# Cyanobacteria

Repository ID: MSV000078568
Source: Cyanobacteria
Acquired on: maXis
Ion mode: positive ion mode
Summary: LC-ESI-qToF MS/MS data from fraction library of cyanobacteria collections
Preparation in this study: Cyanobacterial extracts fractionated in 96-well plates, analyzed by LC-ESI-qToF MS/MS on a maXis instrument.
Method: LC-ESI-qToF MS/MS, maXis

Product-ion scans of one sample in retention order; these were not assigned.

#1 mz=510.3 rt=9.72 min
510.3	100
508.6	51
510.6	19
510.6	19
226.9	13
500.4	10
276.2	8
185.9	8
471.8	8
485.5	7
91.0	7
499.4	7
256.3	7
500.0	7
178.1	7
288.9	7
306.9	7
373.2	7

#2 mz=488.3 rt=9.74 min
488.3	100
485.3	18
486.5	18
226.9	13
485.3	11
276.2	9
278.9	9
278.2	9
109.6	9
228.4	9
488.1	9
488.5	9
477.4	8
273.1	8
351.2	8
253.3	8
242.3	7
389.3	7

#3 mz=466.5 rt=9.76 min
466.5	100
383.0	6
463.8	6
209.1	6
242.3	6
395.2	6
437.2	6
129.0	5
379.0	5
388.4	5
466.8	5
463.4	5
466.4	5
331.2	5
342.2	5
301.2	5
466.3	5
141.0	4

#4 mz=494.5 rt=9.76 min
494.6	100
492.5	18
227.0	7
243.3	7
258.3	7
251.2	6
427.2	6
422.6	6
494.6	6
270.8	5
425.1	5
242.2	5
492.2	5
478.5	5
116.3	5
242.3	5
494.3	5
270.3	4

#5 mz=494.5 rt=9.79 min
494.6	100
227.0	14
492.5	9
159.0	6
483.6	6
242.3	5
469.3	5
288.9	5
271.0	4
298.2	4
490.8	4
251.4	4
203.1	4
329.2	4
446.1	4
494.7	4
494.8	4
323.9	4

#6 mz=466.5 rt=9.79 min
466.5	100
466.8	24
466.3	18
159.0	5
464.3	5
232.0	4
463.3	4
466.7	4
395.2	4
405.2	4
454.3	4
420.2	4
254.9	4
421.5	4
462.2	4
208.2	4
398.9	4
433.3	4

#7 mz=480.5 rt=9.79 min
480.5	100
480.6	10
435.2	7
441.3	7
256.3	6
410.8	6
226.9	6
242.3	6
312.9	6

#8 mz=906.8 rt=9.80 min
227.0	100
702.9	57
498.9	45
904.7	35
58.2	30
362.9	28
430.9	28
524.8	26
770.9	26
278.2	25
770.9	25
227.0	25
551.4	25
357.9	24
634.9	24
651.4	23
159.0	23
228.0	23

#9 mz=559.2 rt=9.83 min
355.1	100
445.2	33
356.1	26
444.2	18
559.3	17
559.4	17
446.2	15
151.0	8
254.2	7
555.9	7
357.1	7
277.1	7
353.2	7
457.2	7
159.0	7
559.1	7
144.0	6
424.9	6

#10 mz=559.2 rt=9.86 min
355.1	100
444.2	39
356.1	33
445.2	19
357.1	18
559.4	12
358.1	11
288.9	9
559.3	9
227.0	7
559.6	7
447.2	6
496.3	6
532.4	6
151.1	6
159.0	6
559.1	6
226.9	5

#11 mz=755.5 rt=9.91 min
711.4	100
712.4	72
710.4	35
753.6	31
713.4	18
755.6	15
315.2	14
227.0	12
696.4	11
423.3	11
503.0	10
231.1	8
440.3	8
714.4	8
722.4	8
465.3	8
159.0	7
261.2	7

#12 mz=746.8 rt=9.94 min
709.4	100
710.4	40
711.4	13
693.3	12
227.0	10
694.3	10
587.5	5
164.2	5
364.9	5
110.5	4
200.9	4
301.1	4
135.1	4
331.3	4
608.9	4
522.2	4
708.6	4
270.0	4

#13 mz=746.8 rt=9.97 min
709.4	100
710.4	23
711.4	15
693.3	7
746.8	7
226.9	6
637.3	4
653.3	4
621.4	3
147.1	3
696.8	3
606.9	3
121.1	3
472.9	3
503.2	3
356.9	3
413.3	3
547.3	3

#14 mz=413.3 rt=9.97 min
413.3	100
410.5	21
301.1	13
411.5	12
411.4	7
239.1	5
318.5	5
323.2	5
319.4	4
347.2	4
221.8	4
363.2	4
302.2	4
242.3	3
358.5	3
371.2	3
352.3	3
171.0	3

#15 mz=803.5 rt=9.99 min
413.3	100
414.3	38
301.1	14
227.0	10
362.9	6
411.5	6
430.9	6
414.2	5
159.0	5
454.3	4
411.3	4
228.5	4
331.9	3
497.3	3
421.9	3
312.6	3
545.3	3
413.1	3

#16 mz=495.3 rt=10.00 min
495.3	100
495.6	16
226.9	5
159.0	2
362.9	2
492.5	1
475.3	1
179.5	1
414.3	1
242.3	1
318.8	1
488.1	1
453.8	1
493.6	1
133.1	1
333.0	1
485.8	1
303.2	1

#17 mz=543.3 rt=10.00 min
339.1	100
340.1	32
428.2	17
543.3	6
318.2	4
341.1	4
439.2	4
284.0	4
264.8	3
540.8	3
510.3	3
540.3	3
333.1	3
429.2	3
89.9	3
511.9	3
444.2	3
473.3	3

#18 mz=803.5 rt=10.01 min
413.3	100
414.3	31
159.0	17
318.2	11
293.2	10
598.8	10
301.1	10
347.3	10
803.6	10
466.5	10
803.5	9
643.2	9
664.7	9
733.6	9
371.2	9
463.4	9
171.0	9
240.9	9

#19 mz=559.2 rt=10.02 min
355.1	100
444.2	25
356.1	20
445.2	9
357.1	7
559.3	5
288.9	2
446.2	2

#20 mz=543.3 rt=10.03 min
339.1	100
340.1	28
428.2	26
413.2	8
341.1	7
543.4	6
429.2	6
543.3	5
414.2	4
334.2	4
333.1	4
176.0	3
339.1	3
480.5	3
335.2	3
439.2	3
508.3	3
248.4	3

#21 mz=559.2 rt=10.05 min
355.1	100
444.2	38
356.1	22
445.2	16
357.1	7
559.3	4
446.2	3
358.1	2
288.9	2

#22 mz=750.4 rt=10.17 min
709.4	100
710.4	62
711.4	60
712.4	17
693.4	8
746.9	7
747.9	7
713.4	6
750.4	5
435.8	4
740.6	4
215.2	4
246.2	4
159.0	3
711.7	3
378.9	3
750.6	3
330.9	3

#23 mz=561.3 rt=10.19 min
355.1	100
444.2	31
356.1	22
357.1	11
445.2	8
559.4	6
446.2	5
227.0	4
561.3	4
288.9	4
358.1	3
559.3	3
559.5	3
558.4	3
252.9	2
558.6	2
448.2	2
447.2	2

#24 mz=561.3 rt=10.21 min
355.1	100
356.1	26
444.2	25
445.2	12
357.1	8
561.3	5
446.2	4
358.1	3
558.4	3
559.4	2
561.4	2

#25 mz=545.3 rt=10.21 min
339.1	100
428.2	32
340.1	26
429.2	14
543.4	11
322.9	10
545.4	10
84.5	10
135.0	10
146.1	9
545.3	8
331.7	8
450.0	8
181.1	8
360.8	7
542.3	7
271.0	7
413.3	7

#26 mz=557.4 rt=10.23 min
355.1	100
444.2	34
557.4	23
356.1	13
445.2	12
554.4	8
352.9	7
446.2	6
226.2	6
238.4	6
118.4	6
424.9	6
536.5	5
554.9	5
392.4	5
131.9	5
555.5	5
434.7	5

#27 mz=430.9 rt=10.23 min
227.0	100
159.0	30
228.0	16
311.3	11
109.1	9
87.6	9
125.1	9
394.4	9
428.2	9
117.3	8
294.9	8
362.9	8
413.3	7
415.2	7
233.9	7
357.2	7
106.0	7
162.9	7

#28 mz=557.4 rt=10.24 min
355.1	100
444.2	50
557.4	20
356.1	9
97.1	7
520.8	6
399.7	6
554.4	6
554.9	6
555.4	6
557.3	6
444.3	5
515.5	5
355.2	5
148.1	5
303.2	5
513.7	5
295.0	5

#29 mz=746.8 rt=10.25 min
709.4	100
710.4	28
746.8	15
711.4	13
693.3	12
227.0	7
609.8	7
362.9	6
379.9	5
653.3	5
709.5	5
521.2	4
744.8	4
441.9	4
608.8	4
309.3	4
626.2	4
709.8	4

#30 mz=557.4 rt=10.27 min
355.1	100
444.2	61
356.1	24
554.4	17
554.9	14
555.3	14
557.4	11
445.2	10
149.0	9
227.0	9
270.9	9
553.9	9
555.4	9
488.3	8
555.4	8
148.9	8
320.9	8
456.3	8

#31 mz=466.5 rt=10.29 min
466.5	100
466.3	16
464.3	9
327.9	8
120.0	8
399.3	8
227.0	7
243.1	7
182.9	7
232.9	7
466.8	6
318.9	6
385.2	5
332.8	5
332.8	5

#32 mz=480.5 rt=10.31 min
480.5	100
413.3	9
478.5	8
243.3	7
268.3	6
139.1	6
159.0	6
284.8	5
122.9	5
404.4	5
381.3	5
228.3	5
256.5	5
414.3	4
441.3	4

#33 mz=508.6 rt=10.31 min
508.6	100
371.2	11
336.4	8
227.0	8
306.9	7
329.2	7
506.6	7
508.5	7
492.6	7
308.2	7
159.0	7
282.3	7
284.3	7
190.9	6
389.0	6
505.3	6
508.7	6
126.9	6

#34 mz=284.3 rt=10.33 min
284.3	100
284.3	9
266.3	7
248.1	4
212.2	4
284.1	4
284.2	3
135.1	3
247.2	3
282.2	3
101.5	3
284.4	3
162.5	3
182.0	3
217.9	3
267.3	3
230.9	3
85.2	3

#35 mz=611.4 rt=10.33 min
611.4	100
472.9	13
609.9	10
533.1	8
362.9	8
473.8	8
272.2	8
533.3	8
404.9	8
609.1	8
609.7	7
318.9	7
428.1	7
201.0	7
315.1	7
260.9	7
404.7	7
446.9	6

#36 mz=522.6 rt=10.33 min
522.6	100
270.3	9
487.3	9
379.9	7
520.6	6
489.3	6
184.9	6
288.9	6
480.5	6
227.0	5
273.2	5
522.3	5
251.9	5
437.5	5
56.2	5
473.8	5
231.1	4
277.9	4

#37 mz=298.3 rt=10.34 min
298.3	100
184.9	13
151.1	10
185.9	7
124.9	6
258.1	6
258.3	6
104.0	6
191.0	6
57.0	5
158.2	5
209.2	5

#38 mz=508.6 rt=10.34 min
508.6	100
506.6	27
508.3	18
439.1	17
441.3	14
492.6	13
284.3	13
254.3	12
288.9	11
506.3	11
226.9	11
484.9	11
289.9	10
306.9	10
346.8	10
227.9	10
279.0	10
309.3	10

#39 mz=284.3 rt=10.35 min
284.3	100
266.3	12
259.1	7
69.6	6
177.1	6
68.3	6
147.1	6
143.0	5
281.2	5
90.3	5
211.2	5
220.0	5
232.9	5
173.2	4
282.3	4
243.9	3

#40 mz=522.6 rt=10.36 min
522.6	100
184.9	9
520.6	8
252.9	7
522.5	6
306.9	6
202.9	5
231.2	5
334.8	5
113.1	5
155.1	5
163.0	5
181.0	5
227.0	5
176.0	5
488.3	5
487.3	5
292.3	4

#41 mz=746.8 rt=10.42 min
709.4	100
710.4	45
226.9	22
711.4	14
746.9	12
608.9	10
362.9	10
596.5	9
710.5	9
342.9	9
295.1	8
744.8	8
665.4	8
239.1	7
551.5	7
695.3	7
456.8	7
474.9	7

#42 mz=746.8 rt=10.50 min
709.4	100
710.4	37
746.8	23
693.3	18
711.4	12
227.0	9
494.6	9
608.9	8
744.8	8
742.8	8
65.2	7
497.8	6
540.9	6
704.8	6
362.9	6
746.5	5
346.8	5
632.4	5

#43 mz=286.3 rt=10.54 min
286.3	100
284.3	54
216.9	7
268.3	6
73.1	6
220.9	6
284.2	5
286.2	5
162.2	5
284.2	5
224.0	5
173.2	5
255.4	5
272.9	5
111.1	4
266.3	4
286.1	4
208.6	4

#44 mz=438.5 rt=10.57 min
438.5	100
371.2	5
426.2	2
438.2	2
321.9	1
267.7	1
322.9	1
268.8	1
351.7	1
214.3	1
371.2	1
372.2	1
310.9	1
399.0	1
404.3	1
435.4	1
438.8	1
243.3	1

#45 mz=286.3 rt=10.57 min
286.3	100
284.3	40
184.8	7
265.9	6
222.9	5
216.9	5
222.9	5
283.5	5
148.9	5
184.9	5
261.9	5

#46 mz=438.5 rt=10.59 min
438.5	100
371.2	6
438.2	4
214.3	4
372.2	2
436.9	2
341.0	2
323.3	2
145.1	2
301.2	2
333.1	2
354.2	2
167.0	2
391.3	2
322.9	2
388.3	2
438.6	2
438.6	1

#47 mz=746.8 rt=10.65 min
709.4	100
710.4	33
711.4	27
227.0	21
746.8	19
159.0	10
362.9	10
243.9	9
252.9	9
744.8	9
218.0	8
243.3	8
320.9	8
494.6	7
382.0	7
474.9	7
336.8	7
575.5	7

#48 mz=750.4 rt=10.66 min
709.4	100
711.4	80
710.4	58
712.4	33
746.8	19
693.3	15
430.9	12
227.0	12
746.9	10
747.8	10
259.9	10
655.3	9
244.0	8
607.6	8
710.5	8
235.1	8
385.9	8
705.5	7

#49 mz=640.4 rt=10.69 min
640.4	100
227.0	5
638.6	4
430.9	4
637.6	3
243.2	3
195.8	3
64.7	3
159.1	3
310.3	3
620.7	3
330.7	3
357.2	3
159.0	3
615.1	3
606.4	3
554.8	3
574.5	3

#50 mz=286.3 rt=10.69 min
286.3	100
284.3	17
210.4	10
190.4	8
230.2	7
195.2	7
185.2	7
284.2	7
284.3	7
159.1	7
281.2	7
225.2	6
220.9	6
196.1	6
239.2	6
54.0	5
286.2	5

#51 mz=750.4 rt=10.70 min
709.4	100
711.4	55
710.4	28
746.8	16
712.4	15
747.8	14
227.0	13
695.3	10
494.6	9
487.2	8
417.6	8
748.8	8
245.9	7
750.4	7
430.9	7
709.9	7
252.9	6
362.9	6

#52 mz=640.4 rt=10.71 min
640.4	100
242.9	8
640.6	5
310.3	5
638.7	4
311.3	4
507.1	3
214.2	3
227.0	3
231.2	3
638.6	3
638.8	3
630.0	3
330.2	3
637.4	3
574.8	3
607.9	3
335.1	3

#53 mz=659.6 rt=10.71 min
659.6	100
227.0	8
252.9	8
320.9	8
424.9	6
657.4	5
301.2	5
454.9	5
657.2	5
184.9	4
336.8	4
581.3	4
375.3	4
482.9	4
335.2	4
317.9	4
525.8	4
659.7	4

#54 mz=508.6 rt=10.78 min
508.6	100
506.6	24
270.3	15
441.3	13
157.0	10
135.1	10
371.2	9
508.6	9
184.9	9
373.1	9
159.0	8
465.5	8
506.5	8
232.8	8
252.9	8
442.9	8
226.3	7
256.3	7

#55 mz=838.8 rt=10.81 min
227.0	100
566.9	35
702.9	31
430.9	24
159.0	23
634.9	18
362.9	13
228.0	13
498.9	12
534.9	12
636.8	10
567.9	10
568.9	9
439.7	9
770.9	9
638.4	9
292.9	8
707.6	8

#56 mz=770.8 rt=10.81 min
227.0	100
362.9	26
566.9	23
159.0	23
430.9	17
228.9	17
634.9	15
770.7	12
384.9	9
368.9	9
91.0	9
364.9	9
231.2	9
301.2	8
289.2	8
404.4	8
631.9	8
767.4	8

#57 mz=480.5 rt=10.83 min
480.5	100
478.7	8
411.0	7
256.3	6
434.8	6
215.4	6
312.9	6
447.9	5
410.0	5
441.9	5
343.2	5
450.8	5
229.3	5
173.6	5
371.2	4

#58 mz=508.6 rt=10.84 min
508.6	100
508.5	68
227.0	13
386.9	12
242.3	11
256.3	11
254.1	11
371.2	10
506.6	10
304.9	10
405.2	10
159.0	9
300.9	9
429.3	9
285.3	9
508.8	9
471.7	9
207.1	8

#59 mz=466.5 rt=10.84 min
466.5	100
466.8	18
464.5	17
227.0	13
347.2	11
398.9	10
466.3	10
464.3	10
240.3	10
308.3	9
429.7	9
464.3	9
262.9	8
301.2	8
267.6	7
428.3	7
466.4	7
466.7	7

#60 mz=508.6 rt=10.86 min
508.6	100
508.5	45
256.3	19
306.9	18
506.5	17
371.2	13
230.2	12
506.6	11
282.3	10
270.2	9
471.7	9
269.5	9
440.2	9
227.0	9
288.9	8
505.3	8
270.0	8
439.1	8

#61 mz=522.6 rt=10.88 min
522.6	100
184.9	6
520.6	6
284.3	5
271.3	4
252.9	4
514.6	4
270.3	3
320.9	3
321.0	3
519.8	3
519.3	3
336.5	3
465.9	3
475.1	3
404.4	2
226.9	2
494.5	2

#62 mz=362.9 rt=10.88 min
227.0	100
159.0	65
363.2	15
228.0	12
363.2	10
306.2	10
314.9	10
348.1	10
362.7	10
229.0	9
361.2	9
360.3	9
135.1	8
307.5	8
157.0	8
360.3	8
157.0	8
234.2	8

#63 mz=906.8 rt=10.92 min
227.0	100
634.9	28
362.9	27
770.9	23
430.9	23
702.9	21
159.0	16
494.6	13
566.9	11
498.9	11
659.6	10
906.7	9
252.9	9
146.1	8
903.6	8
250.1	8
569.4	8
299.0	8

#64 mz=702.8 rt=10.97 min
227.0	100
430.9	81
498.9	47
362.9	36
159.0	27
670.0	15
566.9	14
700.7	13
634.9	12
227.0	11
247.2	11
679.0	10
432.9	10
702.7	9
416.9	8
111.0	7
235.1	7
494.6	7

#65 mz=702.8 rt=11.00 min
430.9	100
227.0	99
362.9	44
159.0	37
498.9	23
670.0	17
228.0	14
634.9	13
431.9	13
699.0	10
699.5	10
371.2	10
465.2	10
479.4	9
669.5	9
293.0	9
313.2	9
670.5	9

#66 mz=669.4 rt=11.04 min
669.5	100
227.0	25
159.0	11
430.9	8
498.9	5
362.9	5
667.0	5
431.9	4
658.5	4
330.3	3
605.5	3
667.4	3
499.9	3
623.0	3
446.3	3
214.1	3
664.8	3
667.6	2

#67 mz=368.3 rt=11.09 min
368.4	100
282.3	63
326.3	29
368.4	21
327.3	15
368.4	11
283.3	10
366.2	8
368.2	7
184.9	7
284.3	7
134.5	7
308.3	7
137.3	7
298.3	7
328.4	7
257.5	6
76.2	6

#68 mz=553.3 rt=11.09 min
497.3	100
498.3	39
550.6	14
441.2	12
499.3	10
553.4	8
531.2	6
553.6	5
210.1	4
551.6	4
531.5	4
241.3	4
550.6	4
528.0	4
546.0	4
446.2	4
538.3	4
304.0	3

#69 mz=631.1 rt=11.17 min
227.0	100
430.9	68
362.9	61
631.1	51
159.0	46
498.9	30
566.9	19
631.5	19
323.2	12
628.6	11
327.1	10
378.3	10
150.1	10
363.0	10
56.2	10
599.9	10
135.1	10
628.4	10

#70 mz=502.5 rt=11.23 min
502.5	100
227.0	13
500.5	7
502.3	5
159.0	5
320.9	4
184.9	3
363.9	2
388.9	2
253.9	2
498.4	2
495.9	2
229.0	2
271.7	2
409.8	2
185.9	2
310.3	2
381.3	2

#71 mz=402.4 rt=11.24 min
402.4	100
150.1	18
132.1	10
107.1	9
342.4	8
400.3	8
266.0	8
217.1	7
283.3	7
400.2	7
151.1	7
47.1	7
402.4	7
133.0	7
133.1	6
180.5	6
282.1	6
400.3	6

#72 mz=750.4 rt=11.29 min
709.4	100
711.4	57
227.0	37
712.4	19
430.9	17
746.8	17
747.8	13
362.9	13
710.4	12
653.3	12
748.6	11
456.8	10
748.8	10
750.7	10
242.9	9
108.0	9
669.4	9
693.4	9

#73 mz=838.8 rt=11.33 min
227.0	100
566.9	34
702.9	28
634.9	23
159.0	21
430.9	14
180.1	11
362.9	11
770.8	11
564.9	10
639.8	9
838.5	9
141.7	9
838.8	9
703.9	9
173.0	8
277.2	8
400.8	8

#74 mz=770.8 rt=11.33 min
227.0	100
362.9	87
430.9	47
498.9	42
566.9	37
159.0	31
634.9	19
499.9	13
432.9	11
82.9	11
252.2	11
160.0	10
480.5	10
499.0	10
141.0	9
228.0	9
769.2	9
339.0	9
